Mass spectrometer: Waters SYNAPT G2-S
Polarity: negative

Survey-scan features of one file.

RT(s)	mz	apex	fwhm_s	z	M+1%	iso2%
115	341.206	7.0e2	20	-	-	-
164	714.477	5.8e2	121	-	-	-
202	342.201	3.2e2	81	-	-	-
210	183.011	4.8e2	35	-	-	-
210	216.047	3.3e2	174	-	-	-
210	323.166	2.9e2	93	-	-	-
213	367.231	5.5e2	122	1	35	-
213	381.246	5.3e2	119	1	32	-
213	788.975	4.5e2	139	-	-	-
213	967.665	3.2e2	145	-	-	-
216	475.176	2.8e2	148	-	-	-
219	353.214	8.5e2	127	-	-	-
219	473.283	5.0e2	75	1	41	-
219	385.194	3.3e2	133	-	-	-
219	463.310	3.1e2	87	-	-	-
219	343.213	3.0e2	122	-	-	-
222	341.199	1.1e3	503	-	-	-
222	466.309	4.2e2	128	-	-	-
222	942.645	3.1e2	130	-	-	-
222	505.356	3.1e2	116	-	-	-
225	962.650	3.2e2	79	-	-	-
225	322.214	2.8e2	136	-	-	-
228	283.264	2.7e3	145	-	-	-
228	256.237	3.3e2	96	-	-	-
228	369.302	3.2e2	213	-	-	-
228	457.318	2.9e2	70	-	-	-
228	344.136	2.8e2	191	-	-	-
231	1064.661	4.1e2	43	-	-	-
231	395.264	3.1e2	107	-	-	-
236	502.318	9.0e2	110	-	-	-
239	941.647	5.1e2	26	-	-	-
239	950.675	4.5e2	303	-	-	-
239	505.337	4.1e2	107	-	-	-
239	397.332	3.4e2	84	-	-	-
239	267.160	3.3e2	29	-	-	-
242	395.259	3.4e2	58	-	-	-
242	473.309	2.8e2	87	-	-	-
245	491.343	5.3e2	98	1	43	-
245	274.980	2.8e2	52	-	-	-
248	505.337	4.1e2	107	-	-	-
251	942.641	2.8e2	84	-	-	-
254	284.268	6.5e2	122	-	-	-
254	412.192	3.7e2	110	-	-	-
254	341.109	3.3e2	110	-	-	-
254	249.152	3.1e2	149	-	-	-
254	323.167	2.9e2	41	-	-	-
257	1063.650	5.7e2	101	1	83	40
257	515.331	4.9e2	78	1	44	-
257	724.505	4.5e2	61	-	-	-
260	941.643	5.6e2	306	-	-	-
260	519.373	3.5e2	107	-	-	-
260	398.233	2.9e2	87	-	-	-
265	477.325	3.8e2	110	1	40	-
265	365.200	3.0e2	81	-	-	-
277	293.140	2.9e2	154	-	-	-
280	791.491	5.4e2	128	1	51	-
286	967.664	3.7e2	113	-	-	-
289	395.244	3.3e2	61	-	-	-
294	533.386	3.7e2	116	-	-	-
294	963.654	3.5e2	38	-	-	-
303	1064.661	3.6e2	55	-	-	-
303	385.199	3.0e2	35	-	-	-
309	950.682	2.9e2	46	-	-	-
312	788.968	2.9e2	17	-	-	-
315	285.207	2.9e2	142	-	-	-
318	479.374	2.9e2	76	-	-	-
338	967.665	3.3e2	136	-	-	-
338	383.354	3.0e2	145	-	-	-
352	805.409	4.2e2	293	-	-	-
358	741.494	3.8e2	104	-	-	-
367	736.481	7.6e2	704	-	-	-
367	942.646	3.1e2	32	-	-	-
373	387.288	2.9e2	20	-	-	-
376	967.670	3.5e2	20	-	-	-
376	425.365	3.4e2	84	-	-	-
387	341.109	3.6e2	58	-	-	-
399	962.648	4.7e2	226	1	32	-
399	839.485	2.8e2	341	-	-	-
402	1064.657	3.1e2	58	-	-	-
405	473.282	3.5e2	133	-	-	-
405	395.246	2.9e2	232	-	-	-
409	181.009	3.0e2	49	-	-	-
413	175.959	3.6e2	127	-	-	-
419	949.672	6.1e2	388	-	-	-
419	1063.649	5.8e2	195	-	-	-
419	327.191	4.7e2	26	-	-	-
425	967.666	4.1e2	38	1	46	-
451	367.231	3.4e2	308	-	-	-
457	966.662	5.6e2	219	-	-	-
457	384.161	2.9e2	70	-	-	-
460	639.448	3.6e2	104	1	54	-
460	381.235	3.4e2	35	-	-	-
467	716.474	3.3e2	331	-	-	-
480	270.208	3.1e2	119	-	-	-
486	397.226	4.0e2	200	-	-	-
486	611.312	3.5e2	359	-	-	-
496	466.307	3.2e2	32	-	-	-
496	162.893	2.9e2	309	-	-	-
505	788.979	3.7e2	55	-	-	-
515	791.490	5.5e2	324	-	-	-
515	741.496	4.3e2	541	-	-	-
515	313.167	3.9e2	376	-	-	-
515	805.409	3.9e2	270	1	52	-
521	341.205	6.2e2	58	-	-	-
521	963.651	2.9e2	235	-	-	-
525	287.068	3.0e2	116	-	-	-
534	962.658	3.6e2	38	-	-	-
537	962.650	3.7e2	171	-	-	-
537	267.160	3.5e2	113	-	-	-
537	313.172	2.9e2	26	-	-	-
546	942.643	2.9e2	469	1	47	-
550	788.973	3.6e2	229	-	-	-
563	342.200	3.0e2	78	-	-	-
563	473.307	2.9e2	385	-	-	-
566	135.971	4.3e2	87	-	-	-
569	791.493	4.4e2	15	-	-	-
572	327.189	6.4e2	23	-	-	-
572	333.134	3.4e2	159	-	-	-
575	949.672	4.9e2	145	-	-	-
575	225.013	3.8e2	40	-	-	-
575	408.190	2.8e2	280	-	-	-
578	397.226	3.8e2	194	-	-	-
583	337.182	3.4e2	67	-	-	-
583	134.047	2.8e2	254	-	-	-
586	581.527	5.2e2	90	1	41	-
607	962.647	3.4e2	93	-	-	-
612	1064.658	4.0e2	35	-	-	-
615	136.863	4.4e2	222	-	-	-
621	171.066	2.8e2	113	-	-	-
624	267.144	3.3e2	49	-	-	-
627	336.230	3.2e2	90	-	-	-
627	481.426	2.9e2	63	-	-	-
630	323.189	3.1e2	194	-	-	-
633	1063.659	4.6e2	41	-	-	-
636	950.679	3.6e2	145	-	-	-
636	381.374	2.8e2	72	-	-	-
644	241.046	3.6e2	38	-	-	-
644	724.509	2.8e2	93	1	56	-
647	136.983	3.3e2	46	-	-	-
650	640.626	5.9e2	63	-	-	-
656	397.157	2.9e2	23	-	-	-
679	962.648	4.0e2	122	-	-	-
679	328.184	3.2e2	67	-	-	-
679	942.648	2.8e2	78	1	47	-
685	641.629	3.0e2	72	-	-	-
688	737.483	4.2e2	264	-	-	-
694	466.308	3.2e2	122	-	-	-
694	395.245	2.8e2	67	-	-	-
702	941.642	5.6e2	347	-	-	-
702	967.663	4.0e2	79	-	-	-
702	270.208	2.9e2	101	-	-	-
705	1063.647	5.5e2	261	-	-	-
708	267.144	3.7e2	75	-	-	-
711	716.474	3.0e2	171	-	-	-
714	724.505	3.7e2	321	1	43	-
717	410.164	3.4e2	49	-	-	-
731	274.982	2.9e2	61	-	-	-
731	178.949	2.8e2	241	-	-	-
743	313.165	3.2e2	32	-	-	-
749	100.926	3.1e2	105	-	-	-
763	966.661	5.8e2	256	1	59	-
763	962.649	3.1e2	124	1	64	-
775	962.653	3.1e2	26	-	-	-
804	327.183	1.1e3	187	-	-	-
804	385.198	3.3e2	69	-	-	-
804	408.191	3.2e2	70	-	-	-
807	321.211	1.3e3	373	-	-	-
807	341.199	1.3e3	119	1	20	-
807	473.283	1.0e3	165	-	-	-
807	367.231	5.5e2	52	-	-	-
807	395.261	4.2e2	44	-	-	-
807	805.409	3.8e2	207	-	-	-
807	475.175	3.2e2	70	-	-	-
810	307.194	7.0e2	373	-	-	-
810	477.327	6.3e2	38	-	-	-
810	381.245	6.0e2	90	-	-	-
810	381.231	5.7e2	55	-	-	-
810	335.189	4.2e2	238	-	-	-
810	395.250	4.0e2	44	-	-	-
810	323.189	3.8e2	177	-	-	-
810	391.252	3.6e2	66	-	-	-
810	295.179	3.4e2	52	-	-	-
810	397.158	3.2e2	23	-	-	-
810	441.253	3.2e2	151	-	-	-
810	399.274	2.8e2	44	-	-	-
815	501.314	9.0e3	43	1	28	-
815	265.148	7.4e3	471	-	-	-
815	465.304	2.0e3	52	-	-	-
815	695.547	1.8e3	81	-	-	-
815	939.643	1.2e3	855	-	-	-
815	221.084	1.2e3	64	-	-	-
815	299.259	1.1e3	55	-	-	-
815	505.336	7.8e2	52	1	45	-
815	335.224	7.6e2	128	-	-	-
815	463.310	5.6e2	32	-	-	-
815	279.233	5.5e2	93	-	-	-
815	377.273	5.4e2	55	-	-	-
815	313.166	5.3e2	78	-	-	-
815	351.220	4.5e2	108	-	-	-
815	385.193	4.4e2	55	-	-	-
